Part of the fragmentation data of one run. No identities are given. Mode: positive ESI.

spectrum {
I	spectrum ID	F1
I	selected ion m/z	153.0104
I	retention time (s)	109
	97.0077;100
	78.9959;47
	141.0166;25
	108.9897;22
	101.0157;20
	123.0083;15
	122.9669;13
	109.0123;10
	79.0203;10
	118.0173;9
	140.9784;9
	123.9750;6
	142.9945;6
	110.0225;5
	110.0102;5
	88.9889;5
	132.0148;5
	104.9946;5
	150.9631;5
	88.9638;4
	106.9717;4
	75.9524;4
	104.9584;4
	127.0003;4
	109.9636;4
	93.9848;4
	125.9919;4
	93.0112;3
}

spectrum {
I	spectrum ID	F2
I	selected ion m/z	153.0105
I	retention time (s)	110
	97.0081;100
	78.9946;45
	123.0088;30
	90.9791;29
	141.0202;29
	101.0143;29
	140.9802;27
	79.0193;24
	118.0166;23
	104.9945;22
	139.0009;20
	109.0101;19
	123.9782;14
	108.9914;13
	132.0160;7
	88.9936;7
	120.9905;7
	100.9952;6
	122.9390;6
	150.9631;6
	100.0048;5
	122.9716;5
	141.9863;5
	113.9940;5
	115.0179;5
	106.9880;4
	125.0609;4
	124.9862;4
}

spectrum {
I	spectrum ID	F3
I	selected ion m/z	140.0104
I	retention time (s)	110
	97.0059;100
	124.9663;93
	80.9929;43
	99.0034;42
	78.9954;40
	117.0206;34
	90.9894;31
	125.0019;23
	113.9893;20
	108.9706;19
	127.9407;15
	122.9684;15
	101.9920;15
	119.0146;14
	106.9900;13
	125.9763;12
	109.9794;10
	95.9621;10
	126.9816;10
	79.0144;10
	103.9691;8
	128.9983;6
}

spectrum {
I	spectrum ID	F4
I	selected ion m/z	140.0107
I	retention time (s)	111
	97.0080;100
	119.0132;34
	124.9666;31
	106.9563;22
	78.9955;21
	125.9750;20
	109.0092;20
	101.9941;19
	117.0138;19
	99.0042;19
	80.9921;18
	125.0026;16
	79.0175;15
	98.9705;14
	124.0063;12
	130.0721;11
	109.9806;9
	94.9734;8
	125.0663;8
	131.9940;8
	76.9555;7
	118.0219;7
	125.9566;6
	115.9957;5
}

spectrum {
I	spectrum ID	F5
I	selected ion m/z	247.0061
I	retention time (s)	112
	159.0075;100
	171.9078;70
	186.9298;60
	187.0028;59
	143.0136;50
	153.8946;43
	143.9848;41
	140.9965;34
	90.9029;23
	168.9920;22
	168.9185;20
	125.0014;18
	189.9180;15
	171.9817;11
	109.9771;11
	204.9407;9
	171.8849;7
	187.9275;6
	108.9165;6
	99.0036;5
	188.9253;5
	127.9816;5
	158.9675;5
	125.9742;5
	169.9185;4
	168.8778;4
	126.9238;3
	173.9048;3
}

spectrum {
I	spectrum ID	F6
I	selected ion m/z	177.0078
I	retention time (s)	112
	95.0093;100
	104.0148;55
	86.0031;45
	96.0018;25
	86.9974;25
	117.0038;21
	116.0064;16
	125.0098;16
	97.0029;11
	147.0049;10
	87.9970;9
	105.0120;9
	146.0064;9
	118.0017;7
	107.9993;7
	76.9984;5
	126.0070;5
	99.0074;4
	85.9190;4
	106.0127;4
	108.9977;4
	97.9978;4
	95.1298;3
	174.9907;3
	137.0049;3
	91.0542;3
	107.0018;3
	156.9770;2
}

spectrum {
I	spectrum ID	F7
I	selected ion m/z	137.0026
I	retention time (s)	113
	95.0087;100
	86.9932;78
	95.9975;57
	104.0140;44
	86.0032;22
	76.9978;19
	116.0055;18
	77.9868;17
	97.0066;8
	108.0111;8
	74.0125;6
	100.9900;5
	120.9650;4
	107.9905;4
	87.9953;3
	100.1111;3
	125.0135;3
	72.9340;3
	78.0039;3
	118.9215;2
}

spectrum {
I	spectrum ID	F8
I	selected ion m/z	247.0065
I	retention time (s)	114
	159.0073;100
	187.0028;98
	143.0117;77
	186.9290;55
	168.9918;49
	143.9846;39
	168.9192;28
	171.9030;28
	140.9967;21
	153.8944;20
	125.0024;18
	189.9148;15
	90.9026;15
	204.9354;12
	97.0059;11
	126.9199;8
	108.9153;8
	127.9898;7
	142.9761;5
	139.0027;5
	154.8960;5
	99.0039;5
	161.0333;5
	172.9008;4
	146.0064;4
	177.0192;4
	247.0027;4
	81.9989;4
}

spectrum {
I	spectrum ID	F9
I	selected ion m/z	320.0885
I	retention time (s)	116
	134.9804;100
	180.9847;93
	152.9900;73
	84.9585;56
	170.9999;46
	162.9731;41
	195.1175;40
	169.1012;33
	212.9915;32
	181.9861;31
	163.9792;31
	313.1087;27
	182.9813;27
	116.0043;24
	197.0554;24
	299.1395;24
	169.0607;22
	165.0723;22
	195.0684;21
	155.0834;19
	277.0757;19
	228.0865;19
	158.0490;18
	175.0655;17
	241.1611;17
	188.0597;16
	120.9769;16
	200.0060;16
}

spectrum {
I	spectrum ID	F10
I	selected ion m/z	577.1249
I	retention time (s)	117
	499.1107;100
	150.9519;55
	168.9616;43
	577.1229;34
	481.0990;32
	359.0910;30
	419.0961;27
	437.1093;26
	313.0921;20
	297.0945;17
	295.0800;15
	391.1049;13
	401.0851;12
	373.0845;10
	251.0486;9
	500.1147;9
	285.0580;8
	152.9717;8
	341.0830;8
	157.1041;8
	311.0726;7
	559.1262;6
	251.1423;6
	463.0906;6
	313.0494;6
	195.1120;6
	269.0667;6
	263.0052;5
}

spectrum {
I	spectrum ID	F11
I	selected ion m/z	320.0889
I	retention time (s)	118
	152.9920;100
	79.0206;75
	180.9855;74
	134.9805;73
	195.1193;53
	196.1211;41
	84.9590;39
	189.0807;34
	162.9763;34
	102.9736;31
	181.9896;30
	165.0698;30
	219.0798;30
	231.0093;29
	153.0587;29
	157.1035;29
	167.0529;27
	315.1216;27
	174.0534;26
	315.0898;23
	233.0881;23
	299.1276;21
	86.0075;19
	102.9578;19
	169.1039;19
	155.0838;19
	142.0783;18
	289.0748;18
}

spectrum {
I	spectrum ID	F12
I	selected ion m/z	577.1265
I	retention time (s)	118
	499.1096;100
	168.9623;55
	359.0856;32
	313.0821;29
	481.0959;29
	150.9527;28
	463.0917;25
	437.1224;24
	341.0823;19
	285.0612;18
	500.1148;17
	391.1090;15
	311.0735;15
	313.0459;14
	157.0985;13
	435.0956;12
	295.0733;11
	329.0878;11
	197.1318;11
	297.0885;11
	333.1165;11
	241.1406;10
	196.1173;10
	134.9577;10
	152.9672;10
	482.1032;9
	79.0179;9
	169.9624;9
}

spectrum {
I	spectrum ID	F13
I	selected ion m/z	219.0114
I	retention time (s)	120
	159.0086;100
	143.9836;51
	158.9572;16
	80.9927;14
	99.0015;14
	145.9776;13
	140.9984;12
	219.0108;12
	141.9868;8
	78.9981;8
	161.0035;8
	142.0233;6
	158.9834;5
	143.9297;5
	125.9638;5
	187.0244;5
	160.9859;4
	146.0636;4
	144.9888;4
	107.9655;4
	97.0071;3
	159.9315;3
	150.0029;3
	157.0069;3
	167.0648;3
	119.9337;3
	108.9584;2
	120.9829;2
}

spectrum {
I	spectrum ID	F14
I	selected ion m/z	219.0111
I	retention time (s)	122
	159.0082;100
	143.9825;42
	140.9966;17
	143.9299;10
	122.9855;9
	158.9545;9
	99.0038;7
	139.0011;7
	134.9594;7
	97.0078;6
	161.9935;5
	134.9996;4
	100.9438;4
	125.9769;4
	129.0722;3
	120.9800;3
	97.9912;3
	200.9992;3
	120.0004;3
	92.9754;3
	149.0981;3
	194.9706;3
	125.9194;2
	79.0524;2
	145.9645;2
	157.0139;2
	182.0258;2
	159.0796;2
}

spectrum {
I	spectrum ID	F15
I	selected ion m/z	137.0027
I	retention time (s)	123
	95.0089;100
	95.9982;81
	86.9919;71
	116.0069;22
	104.0143;22
	86.0033;21
	77.9863;13
	87.9964;12
	118.0035;9
	97.0046;8
	99.0064;7
	108.0103;6
	106.9986;6
	125.0098;4
	91.9823;3
	87.0191;3
	102.9537;3
	115.9880;3
	95.0658;3
	75.0318;3
	87.9301;3
	104.9904;3
	108.9976;3
	90.9490;2
	76.9785;2
	94.8737;2
	111.9742;2
}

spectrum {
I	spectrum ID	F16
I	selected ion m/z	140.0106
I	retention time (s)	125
	99.0045;100
	97.0082;77
	124.9671;63
	80.9927;31
	110.0092;25
	125.0027;19
	97.9938;17
	117.0129;15
	105.9658;15
	106.9556;14
	116.9967;13
	119.0150;13
	119.0019;13
	123.9902;11
	88.9946;11
	92.9811;10
	108.9623;10
	103.9233;10
	89.9882;10
	101.9824;10
	122.0142;9
	123.9779;9
	101.0017;9
	78.9964;8
	127.9888;6
	127.9681;5
	107.9450;5
}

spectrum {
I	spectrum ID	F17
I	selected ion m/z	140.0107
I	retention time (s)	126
	97.0068;100
	99.0037;81
	80.9912;60
	124.9642;51
	111.0079;14
	125.0026;14
	78.9942;13
	125.9591;13
	108.9900;11
	117.0114;10
	93.9860;10
	127.9549;8
	106.9480;7
	76.9610;7
	123.9757;7
	101.9920;7
	126.9807;7
	110.0086;7
	110.9827;6
	78.0038;6
	122.9689;6
	90.9904;4
	115.0194;4
	105.9730;4
	90.9685;3
	88.9910;3
}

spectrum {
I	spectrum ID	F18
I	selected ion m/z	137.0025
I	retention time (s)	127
	95.0092;100
	95.9985;66
	86.9920;59
	77.9867;34
	104.0151;20
	86.0047;18
	116.0078;14
	102.9522;10
	76.9962;8
	96.9998;6
	78.9946;5
	87.9986;5
	118.9480;5
	118.9916;4
	87.0781;3
	101.9981;3
	125.0155;3
	89.9379;3
	94.9481;3
	109.9871;3
	108.0104;2
	87.9279;2
	99.0065;2
	104.9098;2
	83.0194;2
	70.9780;2
	95.1207;2
	86.9685;2
}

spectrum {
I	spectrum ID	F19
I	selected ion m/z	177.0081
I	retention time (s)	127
	95.0089;100
	104.0143;41
	86.0034;33
	96.0048;30
	116.0063;27
	117.9994;15
	125.0107;14
	86.9924;13
	105.0135;13
	147.0063;12
	97.0041;11
	117.0040;8
	126.0097;5
	106.9992;4
	146.0079;4
	77.9897;3
	76.9980;3
	87.9929;3
	174.9841;3
	107.9986;3
	106.0141;3
	138.0030;2
	108.9950;2
	156.9792;2
}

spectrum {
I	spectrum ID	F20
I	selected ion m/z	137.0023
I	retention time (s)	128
	86.9917;100
	95.0090;96
	95.9986;79
	104.0138;49
	86.0007;32
	77.9862;25
	97.0049;14
	116.0061;13
	102.9553;5
	76.9952;5
	79.0212;5
	105.0031;4
	125.0149;4
	72.9431;4
	72.0724;4
	87.9998;4
	85.9247;3
	97.9713;3
	87.0714;2
	120.9621;2
	109.0059;2
	94.8646;2
	69.9848;2
}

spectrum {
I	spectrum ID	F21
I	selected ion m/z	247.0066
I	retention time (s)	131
	159.0067;100
	187.0026;59
	186.9279;46
	171.9037;45
	143.0132;36
	143.9843;28
	168.9175;25
	90.9033;22
	168.9915;22
	153.8947;18
	125.0014;16
	140.9944;11
	189.9169;7
	144.9370;6
	127.9853;5
	160.0086;4
	172.9049;4
	99.0050;4
	108.9134;4
	171.9763;3
	142.9758;3
	204.9382;3
	80.9978;3
	118.9108;3
	166.9996;2
	161.9920;2
	158.0674;2
	187.9302;2
}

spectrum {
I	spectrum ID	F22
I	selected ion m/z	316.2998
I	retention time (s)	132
	316.2957;100
	130.0868;69
	115.1217;16
	204.1721;13
	84.9569;9
	70.0672;9
	262.1830;8
	146.0083;7
	236.0097;7
	98.1040;6
	142.0783;6
	136.9638;6
	203.0754;6
	289.0420;6
	91.0532;5
	79.0238;5
	178.9178;5
	266.0703;5
	152.9660;5
	208.9861;5
	162.0015;5
	166.9789;5
	167.0004;5
	246.1008;5
	159.0444;5
	242.2154;5
	255.1155;5
	145.0843;5
}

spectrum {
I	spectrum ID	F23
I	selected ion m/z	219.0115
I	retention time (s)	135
	159.0076;100
	143.9829;26
	145.9833;17
	143.9310;15
	158.9574;11
	200.9996;8
	140.9934;6
	161.0007;6
	150.9534;6
	120.9823;5
	161.9933;4
	72.9362;4
	134.9560;4
	122.9806;3
	141.9909;3
	174.9866;3
	136.0891;3
	110.9800;3
	213.0847;3
	201.9897;3
	129.0012;3
	97.0110;3
	164.1662;2
	98.9965;2
}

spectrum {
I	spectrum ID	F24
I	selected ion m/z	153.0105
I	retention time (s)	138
	97.0070;100
	141.0169;30
	78.9959;29
	140.9803;27
	123.0094;22
	139.0045;18
	101.0124;18
	141.9871;18
	88.9907;15
	118.0167;15
	127.0014;12
	104.9957;12
	90.9796;11
	132.0149;9
	74.9403;9
	104.9594;8
	109.0109;7
	142.9863;7
	72.9376;7
	110.0224;7
	102.0140;7
	111.0174;7
	115.0130;6
	95.0520;5
	116.9987;5
	100.0077;4
	122.9658;4
	141.1526;3
}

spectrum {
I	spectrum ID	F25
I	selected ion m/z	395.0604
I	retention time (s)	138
	335.0534;100
	159.0090;35
	256.0125;21
	291.0652;20
	231.0599;20
	143.0110;14
	320.0273;8
	215.0206;8
	336.0594;8
	273.0591;6
	317.0483;6
	140.9955;5
	153.0313;4
	179.0026;4
	257.0137;4
	177.0562;4
	248.0143;4
	238.0307;4
	125.0064;4
	198.0272;4
	247.0359;4
	305.0112;3
	274.0565;3
	126.0631;3
	274.0285;3
	275.0490;3
	254.0719;3
	143.9823;2
}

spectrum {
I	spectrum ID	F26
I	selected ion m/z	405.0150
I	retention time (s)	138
	134.9576;100
	345.0086;99
	283.0090;75
	265.9697;59
	283.9807;56
	152.9681;43
	326.9998;36
	280.9976;25
	346.0152;23
	299.0035;22
	168.9613;21
	208.9906;18
	344.0670;16
	108.0896;15
	223.9811;14
	266.9721;14
	265.9291;13
	311.9773;13
	284.9879;13
	165.0374;13
	224.9618;12
	151.9543;12
	268.9618;11
	124.0420;11
	79.0222;11
	119.0594;11
	74.0591;11
	149.0907;10
}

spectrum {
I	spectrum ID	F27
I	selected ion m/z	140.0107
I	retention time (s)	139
	97.0080;100
	99.0030;75
	110.0092;53
	78.9969;29
	124.9655;22
	80.9892;14
	109.9813;13
	109.9679;12
	125.9731;11
	88.9895;10
	123.9932;9
	97.9921;9
	79.0187;8
	122.0192;8
	122.9430;8
	125.9605;7
	118.9917;6
	106.9556;6
	127.9855;6
	80.0215;6
	121.9387;5
}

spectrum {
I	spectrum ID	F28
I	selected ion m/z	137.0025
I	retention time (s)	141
	95.0094;100
	86.9920;58
	104.0148;55
	86.0042;43
	95.9984;41
	116.0057;27
	77.9878;15
	76.9947;11
	87.9978;8
	100.9819;7
	86.9603;6
	116.9932;6
	74.0127;5
	96.0477;4
	94.9893;4
	107.0010;3
	109.9872;3
	90.9471;3
	121.0493;3
	125.0055;3
	85.9821;3
	134.9806;3
	69.9868;3
	79.0105;3
	97.0050;2
	87.9263;2
	105.9382;2
	122.9331;2
}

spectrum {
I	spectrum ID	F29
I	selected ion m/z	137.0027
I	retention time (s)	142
	95.0091;100
	86.9932;82
	95.9995;62
	104.0151;52
	77.9869;38
	86.0032;30
	116.0053;13
	87.9986;10
	125.0113;8
	76.9891;8
	70.9828;8
	89.9807;6
	102.9524;5
	108.0069;5
	99.0077;5
	105.0034;5
	78.9949;4
	79.0211;4
	89.9478;3
	134.9200;3
	87.1239;3
	69.9916;3
	125.9658;3
	72.9349;3
	100.9430;3
	87.1112;2
	118.9433;2
}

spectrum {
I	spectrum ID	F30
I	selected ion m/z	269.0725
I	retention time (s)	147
	95.0090;100
	104.0147;59
	116.0069;46
	134.9797;43
	152.9901;34
	125.0097;30
	131.0859;28
	200.0638;27
	170.9943;20
	209.0667;15
	79.0256;14
	86.0021;14
	201.0458;13
	255.0930;12
	146.0097;10
	165.0684;10
	107.0040;10
	98.0954;10
	86.9989;10
	117.0688;9
	138.0474;9
	133.0129;9
	157.0714;9
	208.9429;9
	229.0795;9
	95.0550;8
	135.0734;8
	144.0050;8
}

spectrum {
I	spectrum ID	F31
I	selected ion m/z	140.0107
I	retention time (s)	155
	97.0066;100
	99.0043;71
	124.9649;46
	78.9963;37
	125.0000;22
	76.9605;20
	122.9795;14
	126.9815;13
	117.0123;13
	131.0577;12
	127.9519;12
	109.9774;12
	110.0145;11
	108.9699;10
	119.0154;10
	80.9894;9
}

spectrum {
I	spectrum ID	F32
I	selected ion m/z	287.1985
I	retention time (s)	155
	86.0954;100
	241.1550;23
	117.0746;21
	179.0874;20
	233.1160;17
	155.0791;17
	195.1125;17
	223.1516;15
	128.1078;13
	241.1105;11
	207.1413;11
	132.0521;11
	273.1119;11
	143.0859;10
	167.0772;10
	237.1622;10
	151.8319;9
	172.0732;9
	270.1565;9
	121.1031;9
	183.1212;8
	109.0645;8
	181.0830;8
	180.0741;8
	173.0832;8
	235.1612;8
	166.0777;8
	251.1282;8
}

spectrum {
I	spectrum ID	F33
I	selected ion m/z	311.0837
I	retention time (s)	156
	79.0189;100
	134.9780;72
	152.9886;58
	171.0035;47
	91.0544;36
	181.1006;32
	295.0984;31
	116.0077;25
	165.0710;24
	143.0863;23
	269.0750;23
	299.1330;23
	168.0543;21
	79.0518;20
	231.0051;19
	195.1184;18
	125.0124;18
	167.0884;17
	180.0944;17
	179.0838;17
	273.0837;16
	307.1002;16
	158.0337;16
	95.0062;15
	287.0563;14
	176.0621;14
	149.0423;14
	142.0712;14
}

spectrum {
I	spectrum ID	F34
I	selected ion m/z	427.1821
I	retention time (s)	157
	79.0194;100
	285.1482;19
	241.1598;10
	303.1582;9
	313.1440;7
	239.1428;6
	331.1553;6
	223.1499;4
	257.1565;4
	286.1483;4
	193.1002;4
	211.1460;4
	81.0165;3
	143.0849;3
	181.1028;3
	157.1028;3
	267.1411;3
	158.0621;3
	185.0936;3
	135.0810;3
	239.1091;2
	105.0705;2
	213.1265;2
	240.1959;2
}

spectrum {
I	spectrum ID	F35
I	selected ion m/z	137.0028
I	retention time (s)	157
	95.0091;100
	86.9913;56
	95.9984;54
	77.9875;46
	104.0141;37
	116.0049;23
	86.0003;21
	97.0060;10
	116.9983;8
	125.0125;8
	118.9438;6
	87.9985;6
	94.9727;6
	105.0074;5
	87.9293;5
	107.0007;4
	99.0075;4
	119.9178;4
	100.9380;4
	120.0021;3
	124.9660;3
	78.9838;3
	120.9566;2
}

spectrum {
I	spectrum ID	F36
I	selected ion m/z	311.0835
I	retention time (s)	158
	253.1056;100
	190.9633;41
	172.9524;33
	152.9926;28
	154.9437;27
	250.9635;26
	79.0187;24
	76.9266;24
	254.1004;22
	145.0997;20
	181.1006;20
	126.0662;19
	219.0672;17
	196.1278;17
	180.0974;16
	97.0052;16
	211.1442;16
	170.9978;16
	129.0177;15
	166.0769;14
	144.0605;14
	208.9738;13
	251.1419;13
	125.0231;13
	200.0487;12
	195.0838;12
	118.9519;12
	74.9213;12
}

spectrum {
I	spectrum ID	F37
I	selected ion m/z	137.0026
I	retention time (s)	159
	95.0088;100
	95.9989;90
	86.9916;57
	104.0132;32
	86.0006;22
	116.0061;19
	77.9860;16
	108.0106;14
	79.0171;7
	87.9956;7
	86.8991;5
	99.0066;5
	105.0054;5
	76.9975;5
	102.9519;4
	87.9273;4
	98.0504;4
	108.9975;4
	74.0121;3
	107.0022;3
	94.9750;3
	88.9918;3
	106.0030;3
	81.9622;3
	95.0695;2
	82.0922;2
	96.9965;2
	118.0017;2
}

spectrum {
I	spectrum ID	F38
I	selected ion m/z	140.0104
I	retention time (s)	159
	97.0081;100
	99.0036;84
	78.9967;43
	101.9933;42
	124.9641;39
	98.9829;24
	115.0240;23
	97.9953;19
	111.9963;19
	78.9837;17
	106.9539;15
	137.9456;14
	109.9259;14
	118.9950;14
	125.9745;14
	90.9867;13
	95.9643;13
	126.9565;13
	80.9919;12
	126.9827;12
	99.9843;12
	111.0046;12
	88.9893;11
	79.0208;10
}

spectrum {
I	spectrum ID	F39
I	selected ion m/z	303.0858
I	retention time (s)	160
	79.0201;100
	95.0081;95
	152.9900;87
	116.0068;69
	134.9805;51
	104.0123;49
	86.0019;48
	125.0119;45
	299.1265;30
	171.0018;25
	141.0676;24
	183.1192;21
	91.0540;21
	181.0657;19
	190.0841;19
	301.1430;18
	155.0855;18
	269.0875;18
	211.0664;18
	225.1243;17
	271.1075;17
	143.0874;16
	155.0442;16
	124.9940;16
	275.0973;16
	225.0119;15
	161.0131;15
	146.0082;15
}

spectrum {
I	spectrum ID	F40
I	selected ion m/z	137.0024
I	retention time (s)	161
	95.0088;100
	86.9920;90
	95.9976;80
	104.0143;46
	86.0042;43
	77.9844;17
	116.0074;15
	89.9988;11
	86.0345;7
	99.0037;6
	118.9531;5
	91.9831;5
	97.0048;4
	108.0112;4
	87.9953;4
	78.9899;4
	117.0027;4
	85.9587;4
	113.0187;4
	102.9518;3
	120.9630;2
	79.0249;2
}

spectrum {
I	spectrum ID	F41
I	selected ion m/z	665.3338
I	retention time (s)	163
	269.1527;100
	297.1472;37
	315.1582;15
	241.1246;14
	223.1489;10
	270.1569;9
	227.1051;9
	225.1633;9
	271.1702;8
	251.1416;7
	316.1649;7
	333.1731;6
	241.1585;5
	175.0793;5
	183.1154;4
	189.0925;4
	169.1021;3
	155.0869;3
	197.1311;3
	181.0988;3
	272.1721;3
	131.0874;3
	243.1776;3
	149.0580;3
	199.1154;3
	242.1646;3
	195.1164;2
	143.0869;2
}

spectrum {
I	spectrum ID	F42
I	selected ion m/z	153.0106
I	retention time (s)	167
	97.0069;100
	78.9964;25
	141.9839;23
	72.9363;22
	74.9323;22
	101.0121;21
	109.0101;21
	150.9656;18
	123.0085;17
	132.0195;15
	88.9914;13
	104.9952;13
	88.9762;12
	140.9833;12
	118.0164;11
	78.9826;10
	104.9544;9
	106.9730;8
	123.9791;8
	115.0163;7
	105.9999;6
	141.0158;5
	141.1568;5
}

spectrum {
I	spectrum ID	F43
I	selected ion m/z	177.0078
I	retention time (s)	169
	95.0091;100
	104.0145;51
	96.0076;34
	86.0026;33
	116.0057;23
	97.0031;19
	125.0123;9
	118.0003;9
	86.9957;8
	117.0038;7
	108.9951;6
	76.9948;6
	105.0121;5
	147.0065;5
	146.0080;5
	106.0101;4
	77.9897;4
	106.9977;3
	87.9970;3
	78.9924;3
	127.0064;3
	91.0531;2
	98.0032;2
}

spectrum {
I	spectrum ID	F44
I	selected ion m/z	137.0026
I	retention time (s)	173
	95.0093;100
	86.9921;67
	95.9991;66
	104.0152;54
	77.9867;36
	86.0027;18
	87.9954;9
	97.0006;8
	125.0119;8
	116.0066;8
	80.0105;7
	87.0136;5
	87.9144;4
	87.9253;4
	118.0036;4
	105.0071;4
	76.9983;4
	118.9478;4
	86.9664;3
	101.9899;3
	102.9521;3
	88.9995;3
	79.0211;3
	106.9989;3
	87.0830;3
	74.0085;3
	78.9763;3
	100.9837;3
}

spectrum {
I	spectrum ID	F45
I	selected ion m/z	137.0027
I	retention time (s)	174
	95.0079;100
	95.9991;95
	86.9921;69
	104.0145;63
	86.0032;26
	77.9876;24
	116.0073;13
	97.0024;12
	99.0059;7
	76.9992;6
	87.9990;5
	108.0100;5
	102.9548;5
	78.9932;4
	125.0113;4
	95.0917;4
	94.9004;3
	105.0178;3
	129.0061;3
	88.0535;3
	85.9624;3
	87.1017;2
	104.9922;2
	109.9856;2
	116.9961;2
	71.0021;2
	70.9796;2
}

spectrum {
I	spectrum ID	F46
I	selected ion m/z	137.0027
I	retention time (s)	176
	86.9924;100
	95.0090;93
	104.0145;59
	95.9992;57
	86.0025;43
	77.9876;25
	116.0075;10
	96.9980;9
	125.0115;7
	102.0017;6
	76.9966;4
	118.9948;4
	80.0071;3
	95.9743;3
	70.9801;3
	83.0151;3
	85.8701;3
	70.9562;2
	105.0064;2
	87.9982;2
	117.9878;2
	74.9747;2
	88.9045;2
	109.9890;2
	71.9525;2
	78.9767;2
	74.0104;2
	119.9166;2
}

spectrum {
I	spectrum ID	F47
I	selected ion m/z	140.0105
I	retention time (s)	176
	80.9908;100
	99.0037;91
	124.9622;59
	78.9961;56
	97.0090;45
	110.0094;43
	127.9954;25
	101.9899;24
	96.0055;23
	125.9659;23
	118.9930;22
	124.9105;22
	104.9935;20
	125.0021;19
	119.0113;18
	129.9687;16
	115.0191;15
	127.9508;15
	117.0138;12
}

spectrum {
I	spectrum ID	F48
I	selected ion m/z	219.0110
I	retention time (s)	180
	159.0065;100
	143.9835;24
	140.9921;11
	145.9809;7
	78.9964;7
	125.9722;6
	145.0616;6
	99.0076;5
	79.0193;5
	158.9574;5
	203.9398;4
	97.0073;4
	96.9856;4
	145.1003;4
	131.0858;4
	134.9545;4
	219.0076;3
	120.9836;3
	135.9715;3
	160.9980;3
	193.0026;3
	122.9851;3
	143.9300;3
	172.0035;2
	163.9891;2
}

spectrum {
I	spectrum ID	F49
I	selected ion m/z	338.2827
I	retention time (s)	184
	338.2807;100
	226.1556;42
	142.0888;17
	101.9493;12
	155.9827;11
	166.1379;10
	125.1079;7
	119.9614;6
	215.9840;6
	173.9912;6
	179.9673;6
	217.9822;6
	137.9719;5
	275.9908;4
	197.9784;4
	226.1109;4
	82.0629;4
	134.9754;3
	215.7472;3
	211.0718;3
	74.0617;3
	85.0773;3
	141.0739;3
	202.9587;3
	279.1164;3
	96.0792;3
	132.0423;3
	75.9347;3
}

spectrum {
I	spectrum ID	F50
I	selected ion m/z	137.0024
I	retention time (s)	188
	95.0094;100
	95.9989;75
	86.9927;56
	104.0149;41
	86.0019;34
	77.9873;25
	116.0062;14
	125.0063;10
	87.9896;4
	100.9883;4
	118.9468;4
	72.9902;3
	74.0113;3
	90.0023;3
	97.0012;3
	72.9772;2
	73.9626;2
	86.9281;2
	87.9254;2
}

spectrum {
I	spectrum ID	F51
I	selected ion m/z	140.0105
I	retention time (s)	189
	99.0035;100
	97.0078;100
	110.0112;79
	124.9655;59
	93.9809;49
	117.0159;33
	78.9977;32
	76.9287;31
	88.9912;27
	125.9712;26
	92.9726;26
	80.9912;24
	96.9929;23
	110.9817;21
	76.9634;18
}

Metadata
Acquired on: Maxis II HD Bruker q-TOF
Run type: standard
Dataset: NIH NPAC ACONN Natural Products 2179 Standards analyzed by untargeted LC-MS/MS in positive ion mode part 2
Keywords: Standards, Natural Products, NIH, Spectral libraries, Pure compounds
